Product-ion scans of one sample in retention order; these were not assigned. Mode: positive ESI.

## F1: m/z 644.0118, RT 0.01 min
strong (>30%): 602.018 644.012
medium (5-30%): 455.978 517.999 562.006 582.013 622.025

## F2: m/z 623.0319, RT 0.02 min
strong (>30%): 477.986 540.004 623.031
medium (5-30%): 289.929 331.944 351.950 393.962 413.970 415.966 455.982 475.988 541.005 558.015
weak (<5%): 269.923 353.947 457.978 478.983

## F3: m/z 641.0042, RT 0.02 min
strong (>30%): 602.019
medium (5-30%): 622.017 641.003

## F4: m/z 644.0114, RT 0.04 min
strong (>30%): 644.013
medium (5-30%): 518.000 582.007 602.023 603.028
weak (<5%): 637.974

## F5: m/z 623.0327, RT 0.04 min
strong (>30%): 477.984 540.003 623.032
medium (5-30%): 331.943 351.949 393.963 413.970 415.966 455.981 457.979 475.989 541.006 558.014
weak (<5%): 289.930 353.946 478.985

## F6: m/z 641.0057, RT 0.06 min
strong (>30%): 602.021
medium (5-30%): 317.487 603.028

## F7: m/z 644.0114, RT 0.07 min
strong (>30%): 602.024 644.011
medium (5-30%): 582.011 603.018

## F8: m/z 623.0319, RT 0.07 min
strong (>30%): 477.985 540.004 623.031
medium (5-30%): 289.930 331.943 351.949 393.963 413.969 415.965 455.982 457.979 475.989 541.005 558.015
weak (<5%): 291.924 353.946 478.985

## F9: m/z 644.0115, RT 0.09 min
strong (>30%): 602.021 644.010
medium (5-30%): 517.996
weak (<5%): 582.014

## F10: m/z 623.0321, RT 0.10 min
strong (>30%): 477.986 540.003 623.032
medium (5-30%): 331.942 351.950 393.962 413.970 415.965 455.982 475.990 541.007 558.015
weak (<5%): 269.922 287.935 289.929 291.925 353.946 373.956 457.980 559.017

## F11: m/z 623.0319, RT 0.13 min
strong (>30%): 540.004 623.032
medium (5-30%): 331.943 351.949 393.963 413.970 415.965 455.982 457.977 475.990 477.985 541.008 558.015
weak (<5%): 289.931 353.947 373.956

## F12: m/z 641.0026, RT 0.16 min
strong (>30%): 602.018
medium (5-30%): 337.490 603.021 622.034

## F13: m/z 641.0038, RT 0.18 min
strong (>30%): 602.021
medium (5-30%): 603.012

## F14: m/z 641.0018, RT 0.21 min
strong (>30%): 602.025
medium (5-30%): 622.025

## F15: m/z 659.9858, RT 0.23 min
strong (>30%): 365.095
medium (5-30%): 104.073 112.865 175.034 315.067 366.101 381.069 439.020
weak (<5%): 114.861 164.901 191.005 203.032 216.939 252.994 260.014 278.974 280.083 280.973 316.064 317.038 445.024 512.144

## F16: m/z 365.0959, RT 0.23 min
strong (>30%): 203.032 365.096
medium (5-30%): 175.034
weak (<5%): 84.992 157.011 171.037 176.038 185.021 187.036 193.034 204.037 205.044 211.000 211.048 215.033 217.048 221.044 327.102

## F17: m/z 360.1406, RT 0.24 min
strong (>30%): 84.993 96.995 127.010 145.023
medium (5-30%): 68.995 91.004 108.997 115.008 163.035 205.047
weak (<5%): 72.990 80.996 85.996 87.008 99.011 103.007 109.999 128.014 146.026 162.053 187.033 327.101

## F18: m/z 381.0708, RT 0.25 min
strong (>30%): 187.035 189.051 215.034 217.049
medium (5-30%): 126.026 138.027 156.011 175.033 191.000 203.032 205.046 229.053 231.027 233.045 379.111
weak (<5%): 108.998 127.009 141.022 209.015 218.053 228.064 229.017

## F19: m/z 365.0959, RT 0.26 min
strong (>30%): 175.034 203.032 365.096
medium (5-30%): 215.033
weak (<5%): 84.992 138.996 171.038 172.026 176.038 185.019 186.023 187.036 191.004 193.035 204.038 209.011 211.048 217.047 221.042 227.026 235.051 363.078

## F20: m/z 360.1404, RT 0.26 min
strong (>30%): 84.992 96.994 127.009 145.022
medium (5-30%): 68.995 80.996 91.004 99.011 108.996 115.008 146.026 163.036
weak (<5%): 85.995 87.009 97.998 103.005 111.012 128.012 154.022 185.011 205.047 209.014

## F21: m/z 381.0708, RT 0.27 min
strong (>30%): 175.032 187.034 189.051 217.048
medium (5-30%): 111.013 115.009 138.027 142.020 142.924 144.919 155.006 157.015 167.006 186.023 191.002 203.034 205.044 215.035 216.040 229.014 231.026 379.106

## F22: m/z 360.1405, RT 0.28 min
strong (>30%): 84.992 96.995 108.997 127.009 145.023
medium (5-30%): 68.995 72.991 80.996 91.005 99.011 111.013 115.008 154.023 163.036
weak (<5%): 86.000 87.008 141.996 163.015 170.018 171.046 193.030 215.033

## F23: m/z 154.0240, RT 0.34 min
strong (>30%): 80.014 89.998 108.011 136.011 154.024
medium (5-30%): 64.999 105.997 107.002 109.018 111.013 117.999 124.009
weak (<5%): 63.958 63.986 77.995 78.986 80.997 92.016 93.000 93.021 110.001 110.027

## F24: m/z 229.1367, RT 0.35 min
strong (>30%): 142.059 229.136
medium (5-30%): 70.027 114.024 114.060 143.061
weak (<5%): 79.016 83.012 84.045 98.026 107.053 112.041 124.048 126.028 126.061 154.023 170.056 211.054

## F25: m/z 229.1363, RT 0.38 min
strong (>30%): 142.059 229.136
medium (5-30%): 70.026 114.023 114.059 143.061
weak (<5%): 84.045 94.980 96.047 108.997 110.027 123.052 170.057 172.073 183.056

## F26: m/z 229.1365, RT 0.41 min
strong (>30%): 142.059 229.136
medium (5-30%): 70.027 96.047 114.022 143.063
weak (<5%): 114.061 116.038 126.061

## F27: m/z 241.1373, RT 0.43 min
strong (>30%): 241.137
medium (5-30%): 128.079 196.076
weak (<5%): 80.997 118.988 137.993 141.039 144.078 158.953 168.080 181.979 206.983 213.143

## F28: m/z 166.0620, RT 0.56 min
strong (>30%): 103.021 120.050
medium (5-30%): 79.016 84.924 91.020 93.035 121.054
weak (<5%): 64.998 92.020 102.015 104.024 105.012 118.035 121.033

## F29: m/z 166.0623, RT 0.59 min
strong (>30%): 103.022 120.050
medium (5-30%): 84.923 91.019 93.035 104.026
weak (<5%): 77.002 79.018

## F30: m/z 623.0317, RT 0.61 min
strong (>30%): 477.985 540.004 623.032
medium (5-30%): 289.930 331.943 351.949 393.963 413.971 415.966 455.983 457.979 475.989 541.007 558.015
weak (<5%): 269.921 287.934 291.925 311.934 353.946 373.956 478.985

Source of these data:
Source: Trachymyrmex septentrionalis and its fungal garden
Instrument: impact HD
Sample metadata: latitude and longitude as deposited: 35.86 N, 78.76 W; extract: dichloromethane:methanol 2:1; material: fungus garden
Study: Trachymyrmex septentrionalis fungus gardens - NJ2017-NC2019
